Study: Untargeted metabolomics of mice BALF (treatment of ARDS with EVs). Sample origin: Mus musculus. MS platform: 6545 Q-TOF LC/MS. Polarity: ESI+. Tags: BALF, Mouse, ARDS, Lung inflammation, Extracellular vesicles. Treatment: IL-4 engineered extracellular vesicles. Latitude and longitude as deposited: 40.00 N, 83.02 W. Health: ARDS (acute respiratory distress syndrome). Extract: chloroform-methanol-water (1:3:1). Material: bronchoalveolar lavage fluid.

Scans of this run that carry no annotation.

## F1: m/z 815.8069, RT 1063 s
369.381 -- 6; 419.394 -- 10; 420.258 -- 1; 549.945 -- 1; 645.406 -- 1; 815.807 -- 100

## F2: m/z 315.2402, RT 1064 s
153.131 -- 5; 251.188 -- 100; 269.165 -- 10; 283.137 -- 13

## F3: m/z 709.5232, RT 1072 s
71.048 -- 13; 80.056 -- 23; 104.106 -- 10; 149.093 -- 19; 184.074 -- 94; 185.079 -- 29; 186.078 -- 100; 349.125 -- 16; 367.191 -- 12; 397.419 -- 24; 439.203 -- 13; 439.251 -- 15; 440.201 -- 11; 451.275 -- 14; 478.327 -- 22; 496.275 -- 18; 552.339 -- 44; 553.341 -- 11; 607.386 -- 17; 608.396 -- 82; 621.394 -- 10; 664.461 -- 68

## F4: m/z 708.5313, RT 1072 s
125.000 -- 5; 183.107 -- 5; 184.074 -- 100; 185.080 -- 15; 186.079 -- 12; 398.424 -- 4; 495.268 -- 5; 551.335 -- 10; 607.391 -- 10; 608.391 -- 4; 663.452 -- 15

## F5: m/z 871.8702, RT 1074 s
71.086 -- 6; 77.040 -- 5; 87.101 -- 5; 146.981 -- 7; 149.097 -- 5; 391.369 -- 73; 419.401 -- 14; 475.462 -- 35; 503.493 -- 100; 504.498 -- 8; 745.480 -- 5; 804.556 -- 15

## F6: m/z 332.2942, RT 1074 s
58.067 -- 40; 71.083 -- 71; 84.087 -- 37; 91.057 -- 37; 139.114 -- 21; 140.145 -- 82; 149.095 -- 32; 158.996 -- 12; 202.121 -- 5; 226.903 -- 7; 240.273 -- 100; 243.133 -- 83; 254.153 -- 47; 256.231 -- 9; 282.934 -- 62; 288.046 -- 25; 314.896 -- 18; 332.297 -- 67

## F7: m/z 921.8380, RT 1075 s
370.385 -- 1; 391.367 -- 7; 441.092 -- 1; 453.020 -- 3; 553.462 -- 12; 554.167 -- 1; 739.533 -- 2; 759.242 -- 1; 780.542 -- 1; 789.039 -- 1; 898.591 -- 1; 899.823 -- 2; 899.858 -- 1; 900.812 -- 2; 908.712 -- 1; 916.366 -- 1; 921.838 -- 100

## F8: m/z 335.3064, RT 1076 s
57.070 -- 4; 123.045 -- 25; 233.008 -- 10; 233.055 -- 1; 254.249 -- 4; 259.227 -- 4; 263.029 -- 5; 278.854 -- 4; 284.893 -- 6; 303.155 -- 6; 304.081 -- 9; 335.308 -- 100

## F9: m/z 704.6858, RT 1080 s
57.068 -- 4; 58.063 -- 4; 109.102 -- 6; 184.074 -- 100; 185.077 -- 6; 211.201 -- 5; 303.124 -- 7; 335.252 -- 4; 335.305 -- 44; 335.354 -- 4; 336.130 -- 6; 336.309 -- 23; 391.368 -- 46; 392.373 -- 37; 551.511 -- 5; 596.940 -- 5

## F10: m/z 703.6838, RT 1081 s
86.097 -- 4; 104.104 -- 6; 184.075 -- 100; 335.125 -- 12; 335.306 -- 75; 336.175 -- 5; 336.307 -- 7; 391.367 -- 75; 392.372 -- 4; 450.293 -- 7; 520.510 -- 5

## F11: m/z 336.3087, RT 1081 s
55.960 -- 2; 58.072 -- 3; 91.052 -- 20; 126.022 -- 10; 133.086 -- 22; 181.030 -- 9; 184.884 -- 4; 198.945 -- 18; 204.890 -- 15; 207.164 -- 4; 223.983 -- 18; 254.869 -- 14; 258.857 -- 6; 272.016 -- 8; 272.967 -- 6; 278.912 -- 5; 294.080 -- 13; 305.229 -- 14; 315.926 -- 3; 336.307 -- 100

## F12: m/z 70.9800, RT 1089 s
70.980 -- 100; 71.049 -- 80; 71.074 -- 2; 71.279 -- 2

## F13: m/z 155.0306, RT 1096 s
76.998 -- 19; 81.072 -- 5; 84.960 -- 17; 90.904 -- 17; 92.992 -- 15; 95.009 -- 100; 106.954 -- 13; 109.023 -- 6; 119.012 -- 5; 123.002 -- 8; 124.964 -- 6

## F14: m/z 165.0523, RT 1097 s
56.942 -- 36; 61.040 -- 6; 68.983 -- 18; 84.961 -- 16; 86.954 -- 8; 87.020 -- 9; 88.913 -- 9; 88.969 -- 100; 90.996 -- 9; 100.932 -- 41; 103.015 -- 80; 104.993 -- 7; 108.017 -- 7; 117.030 -- 46; 119.008 -- 8; 131.939 -- 8; 132.902 -- 19; 132.960 -- 23; 133.024 -- 8; 144.934 -- 8; 146.958 -- 12; 147.040 -- 7

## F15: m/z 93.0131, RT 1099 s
60.949 -- 2; 61.030 -- 7; 62.981 -- 4; 62.991 -- 1; 75.002 -- 23; 84.960 -- 6; 93.013 -- 100

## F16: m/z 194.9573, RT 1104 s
55.931 -- 7; 84.961 -- 59; 99.034 -- 4; 116.930 -- 12; 116.984 -- 21; 118.946 -- 14; 130.906 -- 8; 130.964 -- 29; 131.049 -- 8; 145.012 -- 6; 149.059 -- 23; 162.949 -- 43; 162.991 -- 100; 163.057 -- 18; 167.069 -- 5; 169.947 -- 29; 176.953 -- 14; 176.993 -- 39; 177.031 -- 63

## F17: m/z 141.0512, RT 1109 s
76.926 -- 22; 76.944 -- 5; 92.960 -- 14; 94.941 -- 7; 94.997 -- 4; 96.962 -- 11; 107.009 -- 4; 108.954 -- 46; 109.024 -- 66; 117.929 -- 13; 141.051 -- 100

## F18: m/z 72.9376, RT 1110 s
50.986 -- 23; 52.229 -- 2; 62.028 -- 5; 63.988 -- 35; 65.751 -- 5; 72.936 -- 100

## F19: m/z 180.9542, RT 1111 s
84.961 -- 75; 116.931 -- 4; 116.986 -- 59; 134.943 -- 55; 139.959 -- 21; 148.910 -- 8; 148.972 -- 24; 149.011 -- 100; 150.997 -- 11; 151.123 -- 6; 152.904 -- 20; 162.938 -- 47; 162.992 -- 7; 163.015 -- 59; 171.946 -- 11; 171.987 -- 15

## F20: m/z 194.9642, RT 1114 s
84.960 -- 15; 130.965 -- 6; 131.954 -- 7; 147.023 -- 7; 148.962 -- 7; 161.996 -- 4; 162.941 -- 8; 162.961 -- 5; 162.990 -- 30; 163.019 -- 6; 163.214 -- 2; 169.947 -- 16; 171.012 -- 4; 176.962 -- 3; 177.008 -- 2; 177.033 -- 41; 184.936 -- 2; 194.964 -- 100

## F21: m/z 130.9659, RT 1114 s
84.960 -- 100; 86.974 -- 15; 130.966 -- 37

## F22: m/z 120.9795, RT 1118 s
61.040 -- 5; 75.001 -- 4; 84.960 -- 18; 86.953 -- 5; 88.953 -- 100; 91.033 -- 8; 93.013 -- 27; 102.971 -- 15; 103.007 -- 5; 120.979 -- 37

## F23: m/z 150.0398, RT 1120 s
84.960 -- 24; 85.962 -- 8; 87.961 -- 14; 89.938 -- 5; 99.960 -- 5; 102.948 -- 46; 103.954 -- 6; 104.963 -- 30; 116.986 -- 8; 117.938 -- 5; 117.971 -- 100; 117.988 -- 45; 118.985 -- 6; 119.950 -- 28; 119.989 -- 59; 126.941 -- 10; 131.969 -- 8; 132.029 -- 17; 150.040 -- 54

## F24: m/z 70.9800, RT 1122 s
70.981 -- 21; 71.049 -- 100; 71.092 -- 2

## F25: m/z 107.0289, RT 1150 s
56.942 -- 12; 59.007 -- 62; 60.987 -- 8; 70.982 -- 5; 74.931 -- 42; 75.002 -- 100; 77.019 -- 6; 78.983 -- 7; 79.053 -- 5; 80.049 -- 6; 88.932 -- 4; 88.954 -- 14; 89.017 -- 7; 104.965 -- 5

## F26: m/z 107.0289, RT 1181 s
75.001 -- 9; 77.017 -- 22; 78.959 -- 11; 78.985 -- 2; 78.998 -- 14; 84.960 -- 3; 88.930 -- 7; 88.952 -- 15; 88.989 -- 4; 89.020 -- 1; 93.013 -- 2; 97.959 -- 6; 107.028 -- 100

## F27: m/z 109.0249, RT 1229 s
77.004 -- 12; 79.014 -- 57; 80.993 -- 4; 84.957 -- 6; 90.901 -- 3; 90.957 -- 4; 90.978 -- 15; 101.009 -- 4; 107.008 -- 6; 109.024 -- 100

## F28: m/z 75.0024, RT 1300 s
50.143 -- 1; 55.064 -- 1; 65.988 -- 19; 72.935 -- 2; 75.002 -- 100

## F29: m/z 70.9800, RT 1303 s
56.965 -- 16; 70.980 -- 100

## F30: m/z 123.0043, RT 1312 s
84.958 -- 5; 90.902 -- 2; 90.981 -- 6; 94.960 -- 4; 95.010 -- 21; 102.969 -- 2; 104.963 -- 7; 104.973 -- 6; 105.002 -- 5; 123.004 -- 100

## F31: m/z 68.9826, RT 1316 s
68.981 -- 45; 69.044 -- 100; 69.166 -- 18

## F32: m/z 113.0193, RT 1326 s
68.981 -- 9; 84.959 -- 18; 94.939 -- 6; 94.960 -- 10; 94.972 -- 5; 95.009 -- 100; 107.980 -- 10; 113.022 -- 35

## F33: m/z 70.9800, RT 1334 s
70.981 -- 23; 71.017 -- 6; 71.050 -- 100; 71.371 -- 2

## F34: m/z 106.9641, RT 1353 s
56.964 -- 12; 58.966 -- 5; 59.006 -- 52; 60.987 -- 9; 70.981 -- 48; 75.002 -- 92; 76.996 -- 4; 77.015 -- 7; 78.983 -- 16; 78.997 -- 11; 79.947 -- 14; 88.953 -- 100; 88.983 -- 41; 89.017 -- 21; 93.013 -- 5; 97.959 -- 18

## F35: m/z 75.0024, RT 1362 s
56.963 -- 44; 62.989 -- 23; 63.001 -- 36; 75.002 -- 100

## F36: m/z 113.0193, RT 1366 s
56.942 -- 10; 68.984 -- 17; 76.964 -- 6; 84.960 -- 48; 92.941 -- 5; 94.938 -- 6; 94.975 -- 5; 95.009 -- 100; 97.969 -- 5; 98.975 -- 9; 103.950 -- 14; 113.020 -- 97

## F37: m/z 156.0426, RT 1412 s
89.971 -- 64; 90.003 -- 6; 96.013 -- 39; 96.970 -- 12; 96.993 -- 26; 98.974 -- 87; 112.053 -- 13; 116.935 -- 18; 119.953 -- 100; 120.952 -- 25; 123.020 -- 65; 138.963 -- 16; 146.917 -- 50; 156.041 -- 44

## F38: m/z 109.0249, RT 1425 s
56.993 -- 7; 76.930 -- 6; 76.997 -- 4; 79.015 -- 18; 80.943 -- 4; 80.990 -- 3; 81.034 -- 1; 84.960 -- 3; 88.952 -- 5; 89.017 -- 3; 90.980 -- 7; 92.944 -- 11; 95.006 -- 4; 99.933 -- 4; 100.974 -- 2; 107.005 -- 2; 109.025 -- 100

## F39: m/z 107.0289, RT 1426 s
67.975 -- 5; 74.931 -- 2; 77.017 -- 8; 78.945 -- 3; 78.984 -- 4; 78.998 -- 14; 88.953 -- 32; 88.991 -- 12; 89.017 -- 3; 89.043 -- 3; 92.956 -- 6; 93.015 -- 6; 97.959 -- 25; 107.029 -- 100

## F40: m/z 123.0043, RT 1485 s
84.959 -- 14; 86.956 -- 14; 86.993 -- 15; 94.953 -- 12; 95.009 -- 31; 102.943 -- 1; 104.927 -- 10; 104.959 -- 8; 105.003 -- 7; 108.943 -- 9; 120.956 -- 10; 123.005 -- 100

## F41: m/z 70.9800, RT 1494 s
70.981 -- 37; 71.013 -- 2; 71.049 -- 100; 71.086 -- 6; 71.247 -- 1
